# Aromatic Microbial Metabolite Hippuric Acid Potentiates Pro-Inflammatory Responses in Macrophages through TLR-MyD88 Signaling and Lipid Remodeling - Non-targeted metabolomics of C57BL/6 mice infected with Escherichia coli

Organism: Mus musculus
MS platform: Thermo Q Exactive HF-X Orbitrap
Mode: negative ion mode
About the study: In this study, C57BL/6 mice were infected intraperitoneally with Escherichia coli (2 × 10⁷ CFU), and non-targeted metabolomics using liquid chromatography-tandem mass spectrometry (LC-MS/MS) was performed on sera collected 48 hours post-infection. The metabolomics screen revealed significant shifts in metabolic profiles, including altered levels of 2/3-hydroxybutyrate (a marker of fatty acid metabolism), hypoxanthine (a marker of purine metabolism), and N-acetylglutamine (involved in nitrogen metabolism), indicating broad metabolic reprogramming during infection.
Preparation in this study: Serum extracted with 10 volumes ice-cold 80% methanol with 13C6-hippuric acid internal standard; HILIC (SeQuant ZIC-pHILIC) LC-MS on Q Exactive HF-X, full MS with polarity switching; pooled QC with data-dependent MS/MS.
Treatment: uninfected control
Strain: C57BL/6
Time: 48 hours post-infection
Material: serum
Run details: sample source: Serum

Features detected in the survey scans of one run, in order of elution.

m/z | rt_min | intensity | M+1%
214.9956 | 7.92 | 2.7e5 | -
114.0309 | 7.94 | 2.1e6 | 2
158.0337 | 7.94 | 4.2e5 | -
93.0346 | 7.96 | 3.7e6 | -
91.0221 | 7.96 | 2.1e6 | -
87.0088 | 7.96 | 1.6e6 | -
97.0043 | 7.96 | 1.5e6 | -
101.0608 | 7.96 | 1.4e6 | -
95.9802 | 7.96 | 1.1e6 | -
217.0485 | 7.96 | 9.8e5 | 5
164.0388 | 7.96 | 7.7e5 | -
173.0931 | 7.96 | 7.3e5 | -
360.0930 | 7.96 | 6.6e5 | 16
336.8986 | 7.96 | 4.3e5 | -
95.9761 | 7.96 | 2.7e5 | -
129.0193 | 7.98 | 3.1e6 | -
174.9567 | 7.98 | 1.2e6 | -
315.0810 | 7.98 | 9.6e5 | 9
147.0299 | 8.00 | 2.5e6 | -
337.0630 | 8.00 | 1.3e6 | 8
368.1248 | 8.00 | 1.0e6 | 12
96.9774 | 8.00 | 6.8e5 | -
363.0797 | 8.00 | 4.2e5 | -
195.0564 | 8.00 | 3.3e5 | -
135.0451 | 8.00 | 2.6e5 | -
76.9701 | 8.02 | 1.2e6 | -
377.0023 | 8.02 | 1.2e6 | 9
285.0456 | 8.02 | 3.9e5 | -
298.0286 | 8.02 | 2.8e5 | -
363.0232 | 8.04 | 1.4e6 | 8
299.0249 | 8.04 | 1.1e6 | 5
384.1199 | 8.04 | 3.8e5 | -
399.0955 | 8.04 | 3.7e5 | -
387.0784 | 8.04 | 3.2e5 | -
362.0268 | 8.04 | 3.2e5 | -
376.0059 | 8.04 | 2.9e5 | -
385.1163 | 8.06 | 1.7e6 | 15
371.1369 | 8.06 | 6.9e5 | 14
395.0128 | 8.06 | 4.1e5 | -
285.0617 | 8.06 | 4.1e5 | -
102.0560 | 8.07 | 1.4e6 | -
174.9567 | 8.07 | 1.1e6 | -
332.1255 | 8.07 | 1.0e6 | 17
331.1374 | 8.07 | 3.8e5 | -
416.1427 | 8.07 | 3.5e5 | 18
191.0199 | 8.09 | 4.1e6 | -
129.0193 | 8.09 | 3.4e6 | -
87.0088 | 8.09 | 1.9e6 | -
383.1005 | 8.09 | 6.9e5 | 12
170.9969 | 8.09 | 6.4e5 | -
254.0156 | 8.09 | 4.2e5 | -
147.0299 | 8.11 | 3.1e6 | -
197.8079 | 8.11 | 2.2e6 | -
172.9580 | 8.11 | 1.5e6 | -
116.9285 | 8.11 | 1.3e6 | -
194.9060 | 8.11 | 9.2e5 | -
134.8946 | 8.11 | 3.7e5 | -
232.9248 | 8.11 | 3.3e5 | -
257.8193 | 8.11 | 3.3e5 | -
143.9156 | 8.11 | 3.2e5 | -
255.8222 | 8.11 | 3.1e5 | -
347.0585 | 8.11 | 3.0e5 | -
154.9474 | 8.11 | 2.4e5 | -
138.0196 | 8.13 | 2.8e6 | -
361.0075 | 8.13 | 1.5e6 | -
369.1212 | 8.13 | 9.1e5 | 9
71.0138 | 8.13 | 5.2e5 | -
280.1039 | 8.13 | 3.3e5 | -
182.0320 | 8.13 | 2.7e5 | -
353.1568 | 8.13 | 2.6e5 | -
438.9849 | 8.13 | 2.6e5 | -
101.0608 | 8.15 | 1.3e6 | -
308.0989 | 8.15 | 1.1e6 | 12
100.9856 | 8.15 | 2.4e5 | -
165.0405 | 8.17 | 4.3e6 | -
320.0923 | 8.21 | 3.7e5 | -
215.0330 | 8.23 | 3.1e6 | -
113.0244 | 8.23 | 1.4e6 | -
101.0244 | 8.23 | 1.1e6 | -
966.6866 | 8.23 | 6.8e5 | -
869.6163 | 8.23 | 3.3e5 | 81
966.4638 | 8.25 | 8.2e5 | 94
870.0172 | 8.25 | 3.7e5 | -
219.1755 | 8.26 | 3.2e6 | -
138.0196 | 8.26 | 2.9e6 | -
966.3520 | 8.26 | 7.8e5 | -
143.0349 | 8.26 | 7.7e5 | -
96.9774 | 8.26 | 6.3e5 | -
966.2408 | 8.26 | 5.4e5 | 172
869.8165 | 8.26 | 5.3e5 | -
869.7164 | 8.26 | 4.7e5 | -
869.9166 | 8.26 | 4.0e5 | -
967.0198 | 8.26 | 3.2e5 | -
93.0346 | 8.28 | 3.5e6 | -
84.0091 | 8.28 | 2.5e6 | 4
125.9002 | 8.28 | 5.3e5 | -
71.0139 | 8.30 | 4.6e6 | -
191.0198 | 8.30 | 3.9e6 | -
174.0170 | 8.30 | 2.9e6 | -
161.0456 | 8.30 | 2.7e6 | -
91.0221 | 8.30 | 2.1e6 | -
119.0349 | 8.30 | 1.7e6 | -
123.9020 | 8.32 | 1.4e6 | -
353.0900 | 8.32 | 5.8e5 | 16
239.1403 | 8.32 | 4.3e5 | -
125.8991 | 8.32 | 3.6e5 | -
360.0113 | 8.32 | 3.3e5 | -
83.0138 | 8.32 | 3.0e5 | -
129.0194 | 8.34 | 3.3e6 | -
283.0300 | 8.34 | 2.5e6 | -
379.0692 | 8.34 | 2.7e5 | -
417.1882 | 8.34 | 2.5e5 | -
72.9931 | 8.36 | 1.3e6 | -
503.2116 | 8.36 | 4.4e5 | 22
383.1146 | 8.36 | 2.6e5 | 36
191.0198 | 8.38 | 5.0e6 | -
242.0519 | 8.38 | 1.2e6 | 8
445.0830 | 8.38 | 7.9e5 | -
521.0991 | 8.38 | 5.9e5 | 15
427.1268 | 8.38 | 3.5e5 | -
227.1038 | 8.38 | 3.1e5 | -
462.0973 | 8.38 | 3.1e5 | -
353.0730 | 8.38 | 2.5e5 | -
174.0170 | 8.40 | 4.9e6 | 5
119.0349 | 8.40 | 4.8e6 | -
147.0299 | 8.40 | 4.3e6 | 6
129.0193 | 8.40 | 3.5e6 | 5
425.1113 | 8.40 | 3.1e6 | 15
245.0127 | 8.40 | 2.4e6 | 8
463.0938 | 8.40 | 1.2e6 | 14
141.0169 | 8.40 | 8.4e5 | -
424.1149 | 8.40 | 7.8e5 | -
273.0077 | 8.40 | 7.5e5 | -
288.1204 | 8.40 | 7.1e5 | 14
275.0234 | 8.40 | 6.4e5 | -
282.0337 | 8.40 | 6.2e5 | -
363.0745 | 8.40 | 5.1e5 | -
416.1791 | 8.40 | 4.3e5 | -
105.9359 | 8.40 | 3.0e5 | -
239.0230 | 8.40 | 2.6e5 | -
148.9911 | 8.40 | 2.6e5 | -
311.1688 | 8.40 | 2.6e5 | -
349.1620 | 8.40 | 2.5e5 | -
360.1304 | 8.40 | 2.5e5 | -
546.1733 | 8.41 | 1.5e6 | -
91.7774 | 8.41 | 5.3e5 | -
91.7784 | 8.41 | 4.7e5 | -
221.0102 | 8.41 | 3.4e5 | -
188.0929 | 8.41 | 2.7e5 | -
132.0666 | 8.43 | 3.9e5 | -
277.0331 | 8.43 | 3.8e5 | -
115.0036 | 8.43 | 3.5e5 | -
122.0027 | 8.43 | 2.4e5 | -
159.0663 | 8.43 | 2.4e5 | -
93.0346 | 8.45 | 3.5e6 | -
73.0295 | 8.45 | 1.2e6 | -
401.0760 | 8.45 | 8.0e5 | -
390.1444 | 8.45 | 5.3e5 | -
153.0169 | 8.45 | 5.1e5 | -
595.7721 | 8.45 | 5.0e5 | 81
193.0354 | 8.45 | 4.3e5 | -
201.1245 | 8.45 | 3.7e5 | -
302.1359 | 8.45 | 3.0e5 | -
281.0273 | 8.45 | 2.8e5 | -
385.1163 | 8.45 | 2.6e5 | -
85.0295 | 8.47 | 3.8e6 | -
205.0354 | 8.47 | 1.2e6 | -
90.0277 | 8.47 | 6.0e5 | -
179.0607 | 8.47 | 3.4e5 | -
74.0247 | 8.47 | 3.3e5 | -
179.0513 | 8.47 | 2.9e5 | -
191.0198 | 8.49 | 3.7e6 | -
239.1151 | 8.49 | 9.8e5 | -
605.1752 | 8.49 | 4.4e5 | 30
123.9955 | 8.49 | 3.8e5 | -
306.1003 | 8.49 | 3.4e5 | -
172.9009 | 8.49 | 2.6e5 | -
303.1249 | 8.51 | 1.2e6 | -
206.0105 | 8.51 | 5.0e5 | -
218.0105 | 8.51 | 3.5e5 | -
179.0604 | 8.51 | 2.6e5 | -
217.0367 | 8.51 | 2.4e5 | -
123.0615 | 8.53 | 2.0e6 | -
335.0955 | 8.53 | 9.3e5 | -
299.0538 | 8.53 | 7.0e5 | -
218.0333 | 8.53 | 4.3e5 | -
273.0000 | 8.53 | 2.7e5 | -
72.0091 | 8.53 | 2.6e5 | -
86.0329 | 8.53 | 2.6e5 | -
115.0286 | 8.53 | 2.5e5 | -
271.0042 | 8.55 | 2.4e6 | -
124.4102 | 8.55 | 5.8e5 | -
382.0484 | 8.55 | 5.8e5 | -
177.0405 | 8.55 | 3.3e5 | -
429.9568 | 8.55 | 3.1e5 | -
286.9781 | 8.55 | 2.7e5 | -
124.0044 | 8.56 | 3.4e6 | -
124.0023 | 8.56 | 1.3e6 | -
106.9808 | 8.56 | 5.9e5 | -
179.0510 | 8.56 | 3.1e5 | -
126.0114 | 8.58 | 4.6e6 | -
124.0323 | 8.58 | 6.3e5 | -
123.6062 | 8.58 | 5.9e5 | -
521.0335 | 8.58 | 2.8e5 | -
250.0214 | 8.58 | 2.4e5 | -
111.9472 | 8.60 | 2.8e6 | -
124.0182 | 8.60 | 2.5e6 | -
123.9961 | 8.60 | 2.0e6 | -
499.0519 | 8.60 | 1.6e6 | -
76.9700 | 8.60 | 1.1e6 | -
123.9980 | 8.60 | 8.9e5 | -
124.4105 | 8.60 | 5.5e5 | -
123.9864 | 8.60 | 5.2e5 | -
80.9652 | 8.60 | 5.1e5 | -
124.0236 | 8.60 | 5.1e5 | -
749.0823 | 8.60 | 4.8e5 | -
874.0961 | 8.60 | 3.7e5 | -
128.0073 | 8.60 | 3.1e5 | -
94.9805 | 8.60 | 3.1e5 | -
129.0556 | 8.60 | 2.5e5 | -
152.9958 | 8.60 | 2.4e5 | -
139.0230 | 8.60 | 2.3e5 | -
624.0672 | 8.62 | 6.1e5 | -
225.0618 | 8.62 | 5.1e5 | -
76.0186 | 8.62 | 4.5e5 | -
188.0564 | 8.62 | 3.1e5 | -
269.0880 | 8.62 | 2.4e5 | -
87.0087 | 8.64 | 4.9e6 | -
81.9531 | 8.64 | 7.5e5 | -
631.1402 | 8.64 | 3.9e5 | -
113.0215 | 8.64 | 2.7e5 | -
318.0960 | 8.66 | 4.5e6 | 9
197.0221 | 8.66 | 2.6e6 | -
436.1592 | 8.66 | 1.7e6 | 17
226.0487 | 8.66 | 9.1e5 | -
76.0193 | 8.66 | 3.4e5 | -
346.1274 | 8.66 | 2.3e5 | -
256.0957 | 8.68 | 3.3e6 | 8
125.0044 | 8.68 | 2.6e6 | -
328.1169 | 8.68 | 1.9e6 | 13
124.0181 | 8.68 | 1.4e6 | -
506.1253 | 8.68 | 6.1e5 | -
417.1883 | 8.68 | 2.6e5 | -
123.9992 | 8.69 | 1.3e6 | -
117.0193 | 8.69 | 1.1e6 | -
316.1168 | 8.69 | 7.8e5 | -
124.0238 | 8.69 | 4.7e5 | -
181.0272 | 8.69 | 2.7e5 | -
124.0304 | 8.69 | 2.6e5 | -
124.0187 | 8.71 | 1.3e6 | -
492.1205 | 8.71 | 7.4e5 | -
285.0165 | 8.71 | 3.6e5 | -
131.0349 | 8.73 | 3.7e6 | 7
84.0091 | 8.73 | 2.7e6 | -
125.0242 | 8.73 | 1.2e6 | -
353.0960 | 8.73 | 4.5e5 | -
299.0985 | 8.73 | 4.3e5 | -
432.1298 | 8.73 | 3.5e5 | -
277.0331 | 8.73 | 2.4e5 | -
135.0451 | 8.73 | 2.3e5 | -
107.0350 | 8.75 | 7.6e5 | -
72.9931 | 8.77 | 3.4e6 | -
149.0455 | 8.77 | 2.5e6 | -
112.0166 | 8.77 | 1.4e6 | -
307.1148 | 8.77 | 1.1e6 | -
387.1653 | 8.77 | 8.2e5 | 15
97.0294 | 8.77 | 5.1e5 | -
408.1450 | 8.77 | 3.3e5 | -
187.0724 | 8.77 | 3.2e5 | -
125.0177 | 8.79 | 3.3e6 | 3
95.0138 | 8.79 | 2.7e6 | -
130.0509 | 8.79 | 2.0e6 | -
99.0087 | 8.79 | 1.1e6 | -
83.0139 | 8.79 | 8.7e5 | -
277.0589 | 8.79 | 7.6e5 | -
98.0070 | 8.79 | 5.4e5 | -
165.0193 | 8.79 | 3.0e5 | -
188.0929 | 8.79 | 2.7e5 | -
245.0126 | 8.79 | 2.6e5 | -
89.7810 | 8.79 | 2.4e5 | -
180.0666 | 8.79 | 2.4e5 | -
75.0087 | 8.81 | 1.4e6 | -
228.0814 | 8.81 | 8.8e5 | -
202.0722 | 8.81 | 6.9e5 | -
71.0128 | 8.81 | 6.6e5 | -
361.1242 | 8.81 | 5.7e5 | -
261.1317 | 8.81 | 4.5e5 | -
549.1743 | 8.81 | 3.2e5 | -
341.1501 | 8.82 | 8.3e5 | -
268.1039 | 8.82 | 4.9e5 | -
367.0915 | 8.82 | 3.4e5 | -
401.0761 | 8.82 | 2.9e5 | -
307.0846 | 8.82 | 2.5e5 | -
87.0451 | 8.84 | 1.0e6 | 12
112.0516 | 8.84 | 6.9e5 | -
92.0475 | 8.84 | 6.6e5 | -
267.0723 | 8.84 | 6.3e5 | -
131.0591 | 8.84 | 2.4e5 | -
175.0612 | 8.84 | 2.4e5 | -
283.1138 | 8.86 | 2.5e6 | 8
143.1077 | 8.86 | 1.8e6 | 10
309.1094 | 8.86 | 1.6e6 | -
169.0982 | 8.86 | 4.3e5 | -
788.8688 | 8.86 | 2.3e5 | 52
108.0124 | 8.88 | 2.8e6 | -
445.0830 | 8.88 | 1.7e6 | 10
546.1732 | 8.88 | 1.5e6 | -
145.0618 | 8.88 | 1.4e6 | -
463.0937 | 8.88 | 6.3e5 | -
555.1550 | 8.88 | 4.8e5 | 32
212.0654 | 8.88 | 3.9e5 | -
382.1042 | 8.88 | 3.4e5 | -
554.1588 | 8.88 | 2.4e5 | -
254.9818 | 8.90 | 3.0e6 | -
116.9285 | 8.90 | 2.7e6 | -
283.0300 | 8.90 | 2.5e6 | 8
174.9567 | 8.90 | 2.3e6 | -
383.1006 | 8.90 | 1.0e6 | 14
103.9989 | 8.90 | 6.3e5 | -
156.9461 | 8.90 | 5.7e5 | -
282.0336 | 8.90 | 5.6e5 | -
444.0865 | 8.90 | 3.5e5 | -
520.1573 | 8.90 | 3.2e5 | -
205.0525 | 8.90 | 3.1e5 | -
236.0777 | 8.90 | 2.4e5 | -
288.0761 | 8.92 | 3.9e6 | 8
145.0506 | 8.92 | 1.1e6 | -
189.0882 | 8.92 | 8.9e5 | -
87.0088 | 8.94 | 4.9e6 | -
84.0091 | 8.94 | 2.9e6 | -
166.0543 | 8.94 | 2.8e6 | -
91.0221 | 8.94 | 2.1e6 | -
209.0304 | 8.94 | 1.7e6 | 6
278.9815 | 8.94 | 1.4e6 | -
360.0112 | 8.94 | 1.1e6 | -
261.0382 | 8.94 | 9.5e5 | -
379.0692 | 8.94 | 6.1e5 | 15
172.9579 | 8.94 | 6.0e5 | -
438.9847 | 8.94 | 4.3e5 | -
291.0489 | 8.94 | 4.0e5 | -
187.1088 | 8.94 | 3.8e5 | -
362.0069 | 8.94 | 3.5e5 | 25
549.0570 | 8.94 | 3.1e5 | -
117.9287 | 8.94 | 2.6e5 | -
110.9852 | 8.94 | 2.4e5 | -
266.0883 | 8.94 | 2.4e5 | -
194.9059 | 8.96 | 2.2e6 | -
127.0512 | 8.96 | 1.4e6 | -
75.0087 | 8.96 | 1.0e6 | -
111.0087 | 8.96 | 8.6e5 | -
397.0797 | 8.96 | 4.6e5 | -
158.9520 | 8.96 | 3.4e5 | -
195.9059 | 8.96 | 3.3e5 | -
166.0179 | 8.97 | 3.7e6 | -
146.0458 | 8.97 | 6.8e5 | -
473.5421 | 8.97 | 3.9e5 | 75
239.0650 | 8.97 | 3.8e5 | -
377.0022 | 8.97 | 2.5e5 | -
276.0637 | 8.99 | 3.2e5 | -
272.8834 | 8.99 | 2.7e5 | -
93.0346 | 9.01 | 3.4e6 | -
217.0831 | 9.01 | 2.8e6 | 7
319.0271 | 9.01 | 1.3e6 | -
710.8181 | 9.01 | 1.1e6 | 71
124.0403 | 9.01 | 1.0e6 | 8
454.1117 | 9.01 | 3.9e5 | -
157.1233 | 9.03 | 1.5e6 | -
157.0506 | 9.03 | 3.4e5 | -
219.1755 | 9.05 | 3.3e6 | -
324.0937 | 9.05 | 8.7e5 | 12
99.0451 | 9.05 | 4.1e5 | -
291.1312 | 9.07 | 4.7e6 | 10
138.0196 | 9.07 | 3.2e6 | -
101.0244 | 9.07 | 2.6e6 | -
286.0029 | 9.07 | 1.3e6 | 11
175.0248 | 9.07 | 1.1e6 | -
356.1499 | 9.07 | 8.9e5 | -
340.0675 | 9.07 | 8.9e5 | 19
115.9206 | 9.07 | 5.0e5 | -
481.1645 | 9.07 | 4.8e5 | -
459.1702 | 9.07 | 3.3e5 | 37
358.9555 | 9.07 | 2.4e5 | -
102.0560 | 9.09 | 2.2e6 | -
101.0720 | 9.09 | 1.0e6 | -
167.0437 | 9.09 | 9.7e5 | -
493.1203 | 9.09 | 9.0e5 | -
125.0356 | 9.09 | 6.3e5 | -
107.0250 | 9.09 | 5.7e5 | -
329.0870 | 9.09 | 4.2e5 | -
495.1156 | 9.09 | 3.9e5 | -
144.5546 | 9.09 | 3.4e5 | -
347.0508 | 9.09 | 3.2e5 | -
145.5718 | 9.09 | 3.1e5 | -
367.1054 | 9.11 | 4.4e6 | -
89.0244 | 9.11 | 2.5e6 | -
147.0426 | 9.11 | 2.4e6 | 13
215.0329 | 9.11 | 1.6e6 | -
71.0138 | 9.11 | 1.5e6 | -
366.1091 | 9.11 | 9.9e5 | -
167.0210 | 9.11 | 8.1e5 | -
